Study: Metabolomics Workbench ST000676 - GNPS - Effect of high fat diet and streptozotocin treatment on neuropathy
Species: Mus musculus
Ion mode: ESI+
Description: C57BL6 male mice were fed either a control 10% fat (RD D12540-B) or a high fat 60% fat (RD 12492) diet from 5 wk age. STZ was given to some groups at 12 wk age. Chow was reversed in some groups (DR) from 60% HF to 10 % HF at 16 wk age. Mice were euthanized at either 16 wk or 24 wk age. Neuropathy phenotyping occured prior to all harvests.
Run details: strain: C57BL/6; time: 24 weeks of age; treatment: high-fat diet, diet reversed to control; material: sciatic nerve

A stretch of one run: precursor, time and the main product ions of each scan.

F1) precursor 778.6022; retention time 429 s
mz | RA %
389.304 | 100
637.550 | 69
390.275 | 47
386.277 | 30
387.282 | 23
385.272 | 16
393.295 | 13
392.291 | 11
760.561 | 9
391.319 | 9
394.297 | 8
512.316 | 7
184.072 | 6
720.590 | 6
388.264 | 4
605.544 | 4
581.538 | 3
388.294 | 3
579.524 | 3
580.523 | 3
339.289 | 3
186.076 | 2
776.075 | 2

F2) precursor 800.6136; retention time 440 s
mz | RA %
800.622 | 100
782.640 | 31
603.533 | 17
341.304 | 10
184.072 | 10
620.591 | 9
337.272 | 7
602.577 | 7
621.544 | 5
638.602 | 3
619.578 | 3
263.249 | 2
601.576 | 2
262.254 | 2
339.288 | 1
618.583 | 1
600.572 | 1
783.597 | 1
604.599 | 1
798.074 | 1
781.630 | 1
590.564 | 1
499.318 | 1

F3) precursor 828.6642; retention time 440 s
mz | RA %
770.605 | 100
828.668 | 57
810.664 | 21
768.512 | 14
184.072 | 12
666.633 | 12
648.608 | 5
648.640 | 4
630.597 | 3
647.600 | 3
729.559 | 3
729.593 | 2
265.270 | 2

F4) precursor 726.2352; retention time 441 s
mz | RA %
339.293 | 100
388.254 | 46
585.534 | 35
337.281 | 23
388.275 | 22
390.279 | 17
585.501 | 15
683.502 | 8
335.257 | 7
628.539 | 6
337.261 | 6
390.259 | 5
390.297 | 5
135.119 | 4
265.246 | 4
708.512 | 4
462.296 | 3
337.291 | 3
306.278 | 3

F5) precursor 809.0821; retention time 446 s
mz | RA %
790.654 | 100
628.601 | 46
264.267 | 24
791.660 | 21
610.585 | 13
629.602 | 8
646.612 | 7
262.252 | 5
282.278 | 2
611.595 | 2
612.610 | 2

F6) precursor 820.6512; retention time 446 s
mz | RA %
762.598 | 100
802.659 | 42
184.073 | 38
679.572 | 38
635.583 | 38
640.603 | 23
634.588 | 9
762.659 | 7
761.660 | 6
262.259 | 4
276.278 | 4
264.264 | 4
803.709 | 3
622.584 | 3
633.569 | 3
658.611 | 2

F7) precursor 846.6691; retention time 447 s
mz | RA %
788.614 | 100
661.609 | 41
184.072 | 10

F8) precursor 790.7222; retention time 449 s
mz | RA %
184.073 | 100
185.076 | 55
186.077 | 28
264.269 | 23
610.591 | 19
788.106 | 17
605.549 | 17
628.601 | 9
125.000 | 6
612.606 | 5
262.252 | 5

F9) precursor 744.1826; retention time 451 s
mz | RA %
603.531 | 100
184.074 | 31
628.555 | 23
340.291 | 13
603.562 | 11
602.535 | 10
602.580 | 10
405.285 | 8
629.541 | 8
603.501 | 8
339.274 | 6
341.295 | 4
339.290 | 4

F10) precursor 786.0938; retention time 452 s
mz | RA %
184.073 | 100
767.648 | 18
768.633 | 17
605.604 | 8
623.620 | 6
588.572 | 6
606.584 | 6
125.000 | 3
264.263 | 2
185.077 | 2

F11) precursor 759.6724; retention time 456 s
mz | RA %
597.601 | 100
579.590 | 59
184.073 | 41
596.597 | 20
578.587 | 13
284.296 | 3
741.643 | 3
561.582 | 3
285.296 | 2

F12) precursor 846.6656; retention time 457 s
mz | RA %
661.612 | 100
788.616 | 97
184.073 | 9

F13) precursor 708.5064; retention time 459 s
mz | RA %
708.512 | 100
663.453 | 54
607.392 | 21
551.331 | 15
495.262 | 11
184.070 | 2

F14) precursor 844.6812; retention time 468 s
mz | RA %
809.670 | 100
827.675 | 71
844.675 | 54
647.618 | 27
659.599 | 22
629.606 | 19
646.615 | 5
628.601 | 4
184.073 | 4
665.629 | 4
264.269 | 3
617.607 | 3
265.271 | 2
808.662 | 2
631.622 | 2

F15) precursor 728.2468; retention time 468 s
mz | RA %
339.289 | 100
390.273 | 43
587.541 | 27
464.314 | 6
337.273 | 5
305.293 | 5
462.290 | 3
265.241 | 3
292.302 | 2
710.564 | 2

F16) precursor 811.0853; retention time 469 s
mz | RA %
792.669 | 100
630.616 | 50
264.268 | 30
612.604 | 16
793.672 | 11
648.622 | 9
631.619 | 4
282.278 | 3
614.621 | 3
252.269 | 2
600.607 | 2

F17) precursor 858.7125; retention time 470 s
mz | RA %
673.611 | 100
858.721 | 42
184.070 | 17
679.648 | 7
730.563 | 7
813.693 | 5
800.678 | 5
673.663 | 5
661.636 | 5
800.665 | 5
841.689 | 4
813.664 | 3
265.249 | 3
730.584 | 3
659.587 | 3
757.597 | 2

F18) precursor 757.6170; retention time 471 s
mz | RA %
616.575 | 100
339.289 | 79
340.293 | 77
368.322 | 59
367.320 | 53
419.311 | 50
418.308 | 46
390.277 | 26
391.281 | 22
366.310 | 14
365.307 | 13
739.590 | 12
615.569 | 8
392.292 | 7
393.295 | 7
463.301 | 7
394.339 | 5
393.333 | 5
462.302 | 5
491.334 | 4
755.172 | 4

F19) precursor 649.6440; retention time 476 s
mz | RA %
631.621 | 100
264.268 | 22
265.271 | 17
613.606 | 10
282.279 | 4
283.281 | 3
601.606 | 2
252.269 | 2

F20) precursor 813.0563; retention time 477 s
mz | RA %
794.675 | 100
632.625 | 45
184.072 | 37
264.267 | 14
265.271 | 14
631.618 | 13
614.614 | 13
650.638 | 11
630.615 | 6
795.676 | 6
266.274 | 5
613.608 | 4
616.626 | 2
612.607 | 2

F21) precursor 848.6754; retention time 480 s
mz | RA %
790.629 | 100
663.618 | 18
184.073 | 11
707.598 | 5
662.613 | 4
789.637 | 4
661.611 | 2

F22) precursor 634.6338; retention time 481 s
mz | RA %
264.269 | 100
616.601 | 98
604.602 | 28
252.268 | 22
282.278 | 14
370.369 | 9
250.252 | 4
588.613 | 2

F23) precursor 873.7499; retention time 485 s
mz | RA %
815.696 | 100
688.629 | 42
184.072 | 16
687.625 | 4

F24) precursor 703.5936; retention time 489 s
mz | RA %
340.291 | 100
184.072 | 91
562.525 | 58
339.286 | 34
364.266 | 31
390.284 | 29
685.540 | 29
365.252 | 25
339.296 | 23
59.062 | 22
391.269 | 20
314.281 | 19
420.260 | 16
420.285 | 13
365.270 | 11
339.219 | 9
419.256 | 8
561.518 | 5
125.000 | 4
267.272 | 4

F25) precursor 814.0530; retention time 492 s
mz | RA %
184.074 | 100
651.648 | 39
633.637 | 31
795.682 | 16
650.642 | 6
632.630 | 6
264.268 | 3
125.000 | 3
811.087 | 3
265.272 | 3
615.630 | 2

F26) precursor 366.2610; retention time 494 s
mz | RA %
88.113 | 100
366.259 | 15
279.095 | 6
223.096 | 5

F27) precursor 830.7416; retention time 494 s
mz | RA %
812.685 | 100
650.634 | 40
632.624 | 30
649.631 | 13
631.622 | 11
264.268 | 8
265.272 | 7
648.627 | 6
668.647 | 6
630.616 | 6
620.623 | 6
634.640 | 4
811.682 | 3
266.275 | 3
810.676 | 2
619.621 | 2

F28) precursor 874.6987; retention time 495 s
mz | RA %
816.648 | 100
689.643 | 69
184.072 | 9
811.681 | 6
829.692 | 3

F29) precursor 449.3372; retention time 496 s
mz | RA %
59.063 | 100
419.320 | 9
386.348 | 3

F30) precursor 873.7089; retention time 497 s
mz | RA %
873.719 | 100
815.701 | 31
688.629 | 27
184.072 | 8
810.674 | 7
828.693 | 4
687.619 | 2
856.715 | 2
797.700 | 2
648.626 | 2
630.627 | 1
838.710 | 1
796.688 | 1
185.076 | 1

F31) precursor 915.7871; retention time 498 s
mz | RA %
915.792 | 100
795.688 | 16
810.681 | 14
794.683 | 13
812.690 | 7
856.589 | 7
732.596 | 7
857.686 | 6
813.685 | 6
632.643 | 5
812.715 | 4
828.686 | 4
813.728 | 3
264.266 | 3
648.631 | 2
632.613 | 2
633.626 | 2
857.637 | 2
88.113 | 2
855.585 | 2
856.554 | 2
833.628 | 2
814.664 | 2
648.609 | 2
633.651 | 2
615.636 | 1
648.661 | 1
184.072 | 1

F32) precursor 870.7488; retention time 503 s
mz | RA %
870.746 | 100
794.688 | 43
632.634 | 18
812.698 | 14
614.623 | 5
59.063 | 4
264.268 | 4
184.073 | 4
650.646 | 3
867.964 | 2

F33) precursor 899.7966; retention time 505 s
mz | RA %
899.792 | 100
794.683 | 38
841.714 | 31
812.697 | 23
632.628 | 12
714.650 | 5
184.073 | 4
839.675 | 4
614.612 | 4
88.114 | 3
650.635 | 3
264.269 | 3
839.722 | 1
816.694 | 1
823.686 | 1
816.734 | 1
650.656 | 1
600.518 | 1
713.623 | 1
839.746 | 1
812.746 | 1

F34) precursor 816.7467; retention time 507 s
mz | RA %
184.073 | 100
185.075 | 40
798.692 | 27
814.095 | 14
125.000 | 7
654.664 | 4
636.650 | 3
86.098 | 2

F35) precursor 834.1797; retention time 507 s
mz | RA %
834.172 | 100
830.657 | 13
184.073 | 11
815.702 | 7
816.715 | 5
671.659 | 4
832.017 | 3
653.660 | 3

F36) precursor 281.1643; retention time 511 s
mz | RA %
151.029 | 100
150.027 | 82
149.024 | 61
281.166 | 22
207.092 | 17
206.091 | 10
121.030 | 4
205.090 | 4
122.032 | 4
123.035 | 2
94.037 | 2
246.140 | 2

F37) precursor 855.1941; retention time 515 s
mz | RA %
713.637 | 100
714.645 | 40
844.675 | 19
184.072 | 8
839.706 | 6
816.705 | 3
838.685 | 3
817.728 | 3
837.686 | 3
845.657 | 2
846.682 | 2
849.157 | 2

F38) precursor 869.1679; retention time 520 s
mz | RA %
866.662 | 100
844.677 | 80
845.679 | 68
184.073 | 64
869.180 | 64
809.590 | 36
685.598 | 24
683.603 | 16
684.588 | 14
808.575 | 9
834.618 | 8
807.593 | 8
808.609 | 6
833.598 | 6
662.607 | 6
146.981 | 5
866.405 | 4
810.599 | 4
661.619 | 4
663.610 | 4
709.622 | 4
185.077 | 3
504.339 | 3
663.631 | 3
710.620 | 3
807.564 | 3
865.896 | 3

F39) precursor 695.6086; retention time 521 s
mz | RA %
576.504 | 100
424.350 | 42
677.665 | 39
396.318 | 37
395.314 | 37
423.343 | 25
422.335 | 25
398.334 | 22
421.335 | 21
575.499 | 15
397.331 | 14
590.529 | 12
659.651 | 10
409.326 | 10
264.263 | 10
408.315 | 8
580.532 | 8
647.658 | 7
693.379 | 5
604.534 | 5
678.566 | 5
575.518 | 5
410.320 | 5
590.553 | 5
589.495 | 4
590.499 | 4
265.274 | 4
659.626 | 3

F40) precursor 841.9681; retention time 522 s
mz | RA %
184.072 | 100
823.715 | 61
661.666 | 32
679.678 | 16
837.680 | 10
838.688 | 7
815.696 | 7
782.586 | 7
643.657 | 6
264.267 | 5
782.633 | 5
817.718 | 5
816.681 | 4
838.622 | 4
838.658 | 3
839.709 | 3
658.578 | 3
292.299 | 3
839.033 | 3
839.678 | 3
678.661 | 3
660.654 | 3

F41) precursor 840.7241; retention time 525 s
mz | RA %
822.718 | 100
840.715 | 93
660.664 | 43
642.651 | 13
292.299 | 10
264.267 | 8
678.675 | 8
781.618 | 5
781.569 | 2

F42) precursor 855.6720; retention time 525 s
mz | RA %
855.675 | 100
844.679 | 77
714.650 | 24
184.073 | 13
807.584 | 9
683.592 | 5
845.676 | 3
796.600 | 2
837.690 | 2

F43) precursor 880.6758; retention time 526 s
mz | RA %
880.684 | 100
866.660 | 11
739.660 | 7
867.660 | 7
844.677 | 7
184.073 | 4
868.664 | 2
821.593 | 2
697.607 | 1
683.599 | 1
807.586 | 1
808.583 | 1
807.614 | 1
834.605 | 1
845.669 | 1
711.622 | 1
863.705 | 1
857.583 | 1
857.618 | 1
877.855 | 1
684.601 | 1

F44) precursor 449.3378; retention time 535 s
mz | RA %
449.333 | 100
59.062 | 43
321.209 | 14
393.306 | 3
322.203 | 1

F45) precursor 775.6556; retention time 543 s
mz | RA %
775.656 | 100
184.075 | 36
660.599 | 23
634.581 | 13
339.290 | 8
758.566 | 6
185.072 | 6
59.063 | 5
339.276 | 4
340.291 | 4
590.561 | 3
576.511 | 3
385.259 | 3
677.556 | 2
604.515 | 2
340.304 | 2
339.318 | 2
322.313 | 2

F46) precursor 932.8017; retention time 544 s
mz | RA %
874.715 | 100
873.714 | 13
184.073 | 5

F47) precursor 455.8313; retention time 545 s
mz | RA %
321.207 | 100
455.828 | 47
407.325 | 16
407.305 | 4
181.025 | 2
163.011 | 2

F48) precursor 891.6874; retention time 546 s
mz | RA %
891.682 | 100
856.745 | 17
874.754 | 7
504.343 | 6
576.503 | 5
590.450 | 4
574.490 | 4
602.526 | 4
707.497 | 4
575.501 | 3
689.648 | 2
872.710 | 2
573.484 | 2
601.529 | 2
547.359 | 1
600.503 | 1
824.560 | 1
618.529 | 1
617.544 | 1
872.684 | 1
851.599 | 1
599.501 | 1
888.841 | 1
838.730 | 1
604.522 | 1
594.519 | 1
750.572 | 1
888.801 | 1

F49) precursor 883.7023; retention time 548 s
mz | RA %
872.710 | 100
883.695 | 30
835.616 | 11
184.072 | 9
711.623 | 6
873.712 | 5

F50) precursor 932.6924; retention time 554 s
mz | RA %
874.716 | 100
873.713 | 14
184.073 | 5
932.684 | 4

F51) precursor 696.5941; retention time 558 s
mz | RA %
696.604 | 100
661.611 | 71
397.368 | 37
339.290 | 30
679.621 | 6
